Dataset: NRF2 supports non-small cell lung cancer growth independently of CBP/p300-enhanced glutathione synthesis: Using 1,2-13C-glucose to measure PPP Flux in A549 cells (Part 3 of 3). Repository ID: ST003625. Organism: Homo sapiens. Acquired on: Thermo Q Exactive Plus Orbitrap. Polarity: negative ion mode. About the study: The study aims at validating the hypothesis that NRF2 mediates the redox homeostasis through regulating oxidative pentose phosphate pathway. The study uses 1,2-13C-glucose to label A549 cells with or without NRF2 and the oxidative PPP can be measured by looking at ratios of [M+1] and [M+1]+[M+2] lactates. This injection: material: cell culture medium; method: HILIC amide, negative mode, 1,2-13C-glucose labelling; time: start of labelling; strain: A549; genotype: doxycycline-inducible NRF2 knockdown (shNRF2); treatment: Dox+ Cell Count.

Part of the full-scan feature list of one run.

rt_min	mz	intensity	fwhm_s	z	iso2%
2.06	321.024	2.4e5	5	-	-
2.06	159.938	2.4e5	9	-	-
2.06	138.889	2.3e5	10	-	-
2.06	85.998	2.2e5	54	-	-
2.06	197.807	1.8e5	3	-	-
2.06	195.810	1.6e5	2	-	-
2.06	197.957	1.2e5	9	-	-
2.06	314.995	1.2e5	12	-	-
2.06	159.844	9.6e4	3	-	-
2.06	260.787	8.4e4	2	-	-
2.06	161.935	8.1e4	2	-	-
2.06	278.758	6.6e4	2	-	-
2.06	185.045	6.5e4	4	-	-
2.06	173.045	6.3e4	10	-	-
2.06	220.799	6.2e4	3	-	-
2.07	96.921	5.4e5	8	-	-
2.07	192.958	2.5e5	9	-	-
2.07	105.969	2.1e5	3	-	-
2.07	156.042	1.9e5	4	-	-
2.07	442.142	1.1e5	3	-	-
2.07	173.967	1.1e5	3	-	-
2.07	367.872	9.7e4	8	-	-
2.07	284.775	8.7e4	5	-	-
2.07	348.899	8.4e4	4	-	-
2.07	362.980	7.3e4	3	-	-
2.07	323.961	7.1e4	13	-	-
2.07	76.953	3.2e5	8	-	-
2.07	78.950	1.9e5	8	-	-
2.07	562.874	1.3e5	6	-	-
2.07	315.067	7.2e4	5	-	-
2.07	206.822	7.0e4	4	-	-
2.07	173.885	6.9e4	4	-	-
2.08	135.970	8.4e5	4	-	-
2.08	128.891	7.8e5	8	1	-
2.08	249.097	3.8e5	3	-	-
2.08	118.040	8.3e4	8	-	-
2.08	303.067	8.1e4	4	-	-
2.08	309.101	6.9e4	3	-	-
2.08	255.822	6.8e4	4	-	-
2.08	177.902	6.4e4	1	-	-
2.08	272.883	4.0e5	2	-	-
2.08	212.928	2.6e5	6	-	-
2.08	160.841	1.8e5	8	-	-
2.08	137.939	1.3e5	7	-	-
2.08	364.889	1.1e5	6	-	-
2.08	127.896	8.6e4	12	-	-
2.08	273.883	7.6e4	2	-	-
2.08	312.172	7.1e4	3	-	-
2.09	209.934	9.4e5	6	-	-
2.09	124.990	3.2e5	7	-	-
2.09	100.932	2.8e5	6	-	-
2.09	194.955	1.0e5	5	-	-
2.09	310.902	8.3e4	4	-	-
2.09	238.926	6.9e4	2	-	-
2.09	335.902	6.8e4	1	-	-
2.09	172.842	6.7e4	3	-	-
2.09	235.953	2.7e5	3	-	-
2.09	287.911	2.0e5	3	-	-
2.09	270.898	1.2e5	3	-	-
2.09	233.924	9.4e4	6	-	-
2.09	339.928	6.4e4	6	-	-
2.09	108.901	7.0e5	8	-	-
2.09	125.899	2.5e5	4	-	-
2.09	236.929	1.5e5	6	-	-
2.09	118.899	8.0e4	8	-	-
2.10	178.839	6.2e5	9	-	-
2.10	268.901	1.8e5	6	-	-
2.10	134.883	9.4e4	4	-	-
2.10	313.931	6.6e4	3	-	-
2.10	248.943	6.2e4	3	-	-
2.10	116.971	3.5e5	8	-	-
2.10	560.876	2.9e5	11	-	-
2.10	336.899	2.1e5	6	-	-
2.10	278.975	1.7e5	8	-	-
2.10	350.867	1.7e5	8	-	-
2.10	154.946	1.4e5	6	-	-
2.10	248.994	1.4e5	17	-	-
2.10	174.953	7.4e4	5	-	-
2.11	178.842	9.4e5	9	-	-
2.11	300.968	1.6e5	6	-	-
2.11	190.970	6.9e4	14	-	-
2.11	130.888	7.3e5	8	-	-
2.11	180.839	6.9e5	9	-	-
2.11	136.862	2.8e5	8	-	-
2.11	168.913	1.8e5	8	-	-
2.11	156.944	8.7e4	5	-	-
2.12	348.869	9.3e5	8	-	-
2.12	471.943	3.3e5	9	-	-
2.12	155.865	2.8e5	10	-	-
2.12	135.944	2.8e5	8	-	-
2.12	311.912	1.9e5	5	-	-
2.12	252.978	1.9e5	7	-	-
2.12	134.843	1.4e5	1	-	-
2.12	99.924	1.2e5	8	-	-
2.12	154.868	7.6e4	9	-	-
2.12	250.981	4.8e5	6	-	-
2.12	110.898	4.3e5	8	-	-
2.12	132.885	3.1e5	8	-	-
2.12	323.020	1.1e5	1	-	-
2.12	130.956	8.6e5	4	-	-
2.12	331.919	3.8e5	4	1	-
2.12	170.910	1.2e5	8	-	-
2.12	234.931	1.2e5	5	-	-
2.12	199.804	1.1e5	5	-	-
2.12	260.917	6.6e4	5	-	-
2.12	90.018	6.3e4	3	-	-
2.13	132.867	1.1e6	5	-	-
2.13	148.863	4.6e5	7	-	-
2.13	125.899	2.0e5	3	-	-
2.13	60.019	1.5e5	1	-	-
2.13	251.945	1.3e5	8	-	-
2.13	150.860	7.2e4	5	-	-
2.13	312.908	7.4e5	6	-	-
2.13	134.864	6.3e5	8	-	-
2.13	132.953	3.5e5	11	-	-
2.13	259.921	1.1e5	4	-	-
2.13	277.931	7.9e4	3	-	-
2.13	251.981	7.7e4	5	-	-
2.14	332.916	6.2e5	4	1	13
2.14	158.911	5.3e5	1	-	-
2.14	252.941	4.5e5	9	-	-
2.14	329.923	4.0e5	5	-	-
2.14	314.905	3.4e5	6	-	-
2.14	276.931	3.4e5	4	-	-
2.14	250.945	2.3e5	4	-	-
2.14	70.945	1.7e5	8	-	-
2.14	166.983	1.1e5	5	-	-
2.14	105.988	8.0e4	9	-	-
2.14	315.905	6.4e4	5	-	-
2.14	87.971	6.3e4	5	-	-
2.14	132.899	9.6e5	2	-	-
2.14	258.921	5.4e5	4	-	-
2.14	257.939	4.4e5	8	-	-
2.14	259.936	1.9e5	7	-	-
2.14	257.925	1.3e5	5	-	-
2.14	253.942	9.2e4	6	-	-
2.14	157.862	7.1e4	6	-	-
2.15	153.868	4.8e5	10	-	-
2.15	198.954	4.1e5	9	-	-
2.15	72.942	1.3e5	6	-	-
2.15	249.002	8.6e4	6	-	-
2.15	275.935	8.1e4	4	-	-
2.15	94.989	6.6e4	4	-	-
2.15	60.001	6.3e4	2	-	-
2.15	313.909	2.0e5	6	-	-
2.15	112.895	9.3e4	7	-	-
2.15	152.047	7.0e4	2	-	-
2.16	60.019	1.8e5	2	-	-
2.16	158.911	1.0e6	1	-	-
2.16	232.924	6.2e5	6	-	-
2.16	288.909	5.6e5	7	-	-
2.16	172.957	5.2e5	6	-	-
2.16	211.931	3.7e5	6	1	-
2.16	118.968	1.4e5	9	-	-
2.16	134.899	1.3e5	2	-	-
2.16	234.921	1.2e5	1	-	-
2.16	386.945	1.1e5	2	-	-
2.16	289.908	1.0e5	1	-	-
2.16	209.032	7.7e4	3	-	-
2.16	248.998	7.3e4	3	-	-
2.16	292.892	6.9e4	3	-	-
2.16	123.901	6.0e5	10	-	-
2.16	162.838	1.8e5	7	-	-
2.17	385.228	1.4e5	2	-	-
2.17	202.828	1.2e5	2	-	-
2.17	328.062	8.2e4	3	-	-
2.17	112.998	7.7e4	6	-	-
2.17	221.970	7.1e4	2	-	-
2.17	116.034	7.0e4	4	-	-
2.17	130.956	7.8e5	3	-	-
2.17	103.972	7.0e5	2	-	-
2.17	160.935	6.3e5	2	-	-
2.17	220.970	4.0e5	9	-	-
2.17	105.969	2.5e5	2	-	-
2.17	159.904	2.2e5	3	-	-
2.17	254.938	1.8e5	9	-	-
2.17	327.067	1.8e5	4	-	-
2.17	134.888	1.6e5	4	-	-
2.17	134.899	1.5e5	7	-	-
2.17	150.886	1.5e5	3	-	-
2.17	204.825	1.2e5	2	-	-
2.17	131.889	1.1e5	8	-	-
2.17	161.841	9.3e4	3	-	-
2.17	315.067	8.6e4	3	-	-
2.17	206.822	8.3e4	2	-	-
2.17	247.041	7.9e4	2	-	-
2.17	309.171	7.2e4	4	-	-
2.17	262.784	7.0e4	3	-	-
2.17	127.947	6.4e4	5	-	-
2.17	282.935	6.4e4	2	-	-
2.18	174.963	4.0e5	3	-	-
2.18	238.913	2.9e5	2	-	-
2.18	112.014	2.4e5	4	-	-
2.18	96.968	1.9e5	4	-	-
2.18	152.883	1.6e5	3	-	-
2.18	134.944	1.6e5	6	-	-
2.18	150.889	1.5e5	4	-	-
2.18	134.842	1.5e5	2	-	-
2.18	280.938	1.4e5	5	-	-
2.18	137.009	1.0e5	6	-	-
2.18	295.085	9.3e4	5	-	-
2.18	356.094	7.6e4	2	-	-
2.18	346.118	7.6e4	2	-	-
2.18	175.964	7.3e4	1	-	-
2.18	222.990	7.0e4	6	-	-
2.18	161.935	7.0e4	2	-	-
2.18	230.053	6.8e4	5	-	-
2.18	158.039	6.6e4	1	-	-
2.18	309.101	6.6e4	4	-	-
2.18	286.772	6.3e4	3	-	-
2.18	173.003	8.9e5	12	1	-
2.18	300.068	2.3e5	2	-	-
2.18	176.960	2.0e5	2	-	-
2.18	173.828	1.9e5	15	-	-
2.18	243.046	1.8e5	12	-	-
2.18	342.078	1.8e5	3	-	-
2.18	217.011	1.6e5	4	-	-
2.18	373.102	1.3e5	2	-	-
2.18	469.141	1.2e5	2	-	-
2.18	129.990	1.1e5	2	-	-
2.18	242.103	1.1e5	3	-	-
2.18	241.050	8.7e4	2	-	-
2.18	282.778	8.6e4	3	-	-
2.18	131.956	8.1e4	5	-	-
2.18	372.108	6.7e4	3	-	-
2.18	174.003	6.3e4	12	-	-
2.19	135.970	1.1e6	11	-	-
2.19	190.036	7.2e5	3	1	62
2.19	310.036	6.0e5	2	1	-
2.19	276.978	4.5e5	2	1	-
2.19	275.036	3.9e5	4	-	-
2.19	181.061	3.9e5	2	-	-
2.19	398.104	3.3e5	3	1	40
2.19	192.911	2.6e5	3	-	-
2.19	301.051	2.6e5	5	-	-
2.19	271.041	2.5e5	5	-	-
2.19	243.027	2.3e5	7	-	-
2.19	273.057	2.0e5	5	-	-
2.19	241.030	1.8e5	12	-	-
2.19	126.904	1.6e5	46	-	-
2.19	137.985	1.5e5	3	-	-
2.19	277.096	1.4e5	2	-	-
2.19	172.829	1.3e5	4	-	-
2.19	187.060	1.2e5	4	-	-
2.19	329.064	1.1e5	3	-	-
2.19	245.043	1.0e5	2	-	-
2.19	314.083	1.0e5	3	-	-
2.19	273.038	9.8e4	3	-	-
2.19	144.040	9.6e4	3	-	-
2.19	362.980	9.6e4	3	-	-
2.19	121.051	9.3e4	7	-	-
2.19	304.107	8.2e4	2	-	-
2.19	265.038	7.6e4	1	-	-
2.19	268.801	6.9e4	2	-	-
2.19	357.078	6.8e4	3	-	-
2.19	242.026	6.4e4	4	-	-
2.19	164.022	6.3e4	2	-	-
2.19	315.181	6.3e4	8	-	-
2.19	195.905	7.1e5	5	-	-
2.19	119.946	6.6e5	10	-	-
2.19	127.000	5.3e5	2	-	-
2.19	258.046	2.5e5	2	-	-
2.19	121.943	2.4e5	6	-	-
2.19	293.176	2.3e5	2	-	-
2.19	187.046	2.1e5	2	-	-
2.19	196.903	2.1e5	2	-	-
2.19	119.975	1.9e5	6	-	-
2.19	277.033	1.6e5	3	-	-
2.19	259.050	1.5e5	2	-	-
2.19	357.240	1.5e5	3	-	-
2.19	245.034	1.5e5	2	-	-
2.19	186.924	1.4e5	2	-	-
2.19	248.952	1.3e5	9	-	-
2.19	201.036	1.3e5	2	-	-
2.19	157.050	1.1e5	4	-	-
2.19	98.060	9.5e4	2	-	-
2.19	329.153	9.4e4	3	-	-
2.19	265.148	9.4e4	6	-	-
2.19	406.987	9.4e4	2	-	-
2.19	199.000	7.2e4	2	-	-
2.19	186.077	6.9e4	3	-	-
2.19	219.054	6.7e4	4	-	-
2.19	299.073	6.5e4	3	-	-
2.19	165.066	6.4e4	10	-	-
2.19	158.870	6.3e4	2	-	-
2.20	191.049	5.5e5	2	1	-
2.20	125.899	1.6e5	4	-	-
2.20	171.888	1.2e5	5	-	-
2.20	284.775	1.0e5	3	-	-
2.20	128.045	8.3e4	4	-	-
2.20	215.877	8.1e4	2	-	-
2.20	186.113	8.0e4	1	-	-
2.20	73.028	6.8e5	94	-	-
2.20	249.100	4.6e5	9	-	-
2.20	175.000	3.5e5	12	-	-
2.20	248.850	3.4e5	2	-	-
2.20	223.019	1.1e5	19	-	-
2.20	213.879	2.1e5	2	-	-
2.20	255.822	1.9e5	2	-	-
2.20	257.819	1.7e5	2	-	-
2.21	236.953	5.4e5	4	-	-
2.21	248.931	6.5e4	7	-	-
2.21	116.933	2.6e5	6	-	-
2.21	135.019	1.2e5	27	-	-
2.21	129.018	1.2e5	5	-	-
2.21	225.926	7.7e4	2	-	-
2.22	346.260	7.5e4	11	-	-
2.23	127.000	7.8e5	2	-	-
2.23	161.913	1.9e5	6	-	-
2.23	194.855	1.0e5	6	-	-
2.23	137.023	6.4e4	16	-	-
2.24	117.927	5.2e5	15	-	-
2.24	268.094	7.7e4	4	-	-
2.24	390.848	1.1e5	8	-	-
2.24	125.899	1.0e5	8	-	-
2.24	253.075	1.0e5	15	-	-
2.25	248.846	4.6e5	9	-	-
2.25	339.904	2.6e5	45	-	-
2.25	106.040	2.3e5	19	-	-
2.25	266.078	8.8e4	13	-	-
2.25	145.086	7.4e4	8	-	-
2.25	159.914	7.0e4	5	-	-
2.25	305.023	6.3e4	3	-	-
2.25	337.906	5.4e5	39	-	-
2.25	204.077	7.0e4	4	-	-
2.26	243.160	1.6e5	7	-	-
2.26	196.852	9.7e4	5	-	-
2.26	379.252	7.2e4	9	-	-
2.26	209.949	2.1e5	1	-	-
2.27	287.984	6.6e4	9	-	-
2.27	249.103	3.4e5	2	-	-
2.27	71.013	1.4e5	14	-	-
2.28	98.023	8.2e5	26	-	-
2.28	116.971	1.0e5	2	-	-
2.28	127.000	9.2e5	4	-	-
2.28	110.035	1.2e5	10	-	-
2.29	249.097	3.6e5	2	-	-
2.29	417.213	9.5e4	2	-	-
2.29	351.221	8.1e4	7	-	-
2.31	381.882	2.4e5	30	-	-
2.31	294.982	7.7e4	8	-	-
2.31	279.039	1.3e5	5	-	-
2.32	135.030	1.8e5	6	-	-
2.32	392.846	1.1e5	10	-	-
2.32	249.002	6.4e4	5	-	-
2.32	119.016	9.2e5	3	-	-
2.32	127.050	9.8e4	13	-	-
2.33	122.035	1.0e5	26	-	-
2.33	144.066	7.0e4	10	-	-
2.35	135.970	9.0e5	19	1	-
2.35	383.881	2.2e5	17	-	-
2.35	248.998	8.5e4	5	-	-
2.35	306.058	2.0e5	5	-	-
2.35	66.017	1.5e5	14	-	-
2.35	248.944	7.4e4	2	-	-
2.36	249.100	4.0e5	11	-	-
2.36	60.019	2.0e5	2	-	-
2.36	240.036	9.7e4	12	-	-
2.37	112.050	4.5e5	5	-	-
2.38	127.000	8.2e5	1	-	-
2.38	248.948	6.4e4	9	-	-
2.38	216.981	2.6e5	4	-	-
2.38	285.271	6.7e4	8	-	-
2.39	116.933	2.4e5	7	-	-
2.39	115.039	5.0e5	10	1	-
2.39	248.843	3.2e5	3	-	-
2.41	248.849	2.7e5	2	-	-
2.41	154.993	2.0e5	44	-	-
2.41	125.899	1.1e5	7	-	-
2.41	158.988	8.3e4	25	-	-
2.41	119.016	1.0e6	7	-	-
2.41	248.952	7.9e4	1	-	-
2.42	222.090	1.2e5	3	-	-
2.43	117.927	5.0e5	3	-	-
2.43	328.071	1.3e5	30	-	-
2.43	248.994	1.2e5	6	-	-
2.43	143.063	9.1e4	4	-	-
2.43	330.032	4.4e5	48	1	-
2.44	162.939	7.6e4	23	-	-
2.44	136.891	4.6e5	2	-	-
2.44	209.948	7.8e4	2	-	-
2.44	137.891	7.1e4	4	-	-
2.45	248.952	8.1e4	3	-	-
2.45	157.122	3.6e5	77	-	-
2.46	127.000	9.6e5	3	-	-
2.46	112.946	6.4e4	3	-	-
2.46	243.046	7.7e4	6	-	-
2.47	125.899	1.2e5	3	-	-
2.47	173.045	1.1e5	5	-	-
2.47	136.025	8.4e4	18	-	-
2.47	116.971	1.1e5	9	-	-
2.47	116.933	2.4e5	3	-	-
2.48	248.846	3.5e5	6	-	-
2.48	354.086	1.2e5	6	-	-
2.48	526.165	8.0e4	4	-	-
2.49	226.083	1.4e5	3	-	-
2.49	125.899	1.2e5	3	-	-
2.49	116.971	1.2e5	5	-	-
2.49	248.994	7.9e4	3	-	-
2.50	249.002	6.6e4	5	-	-
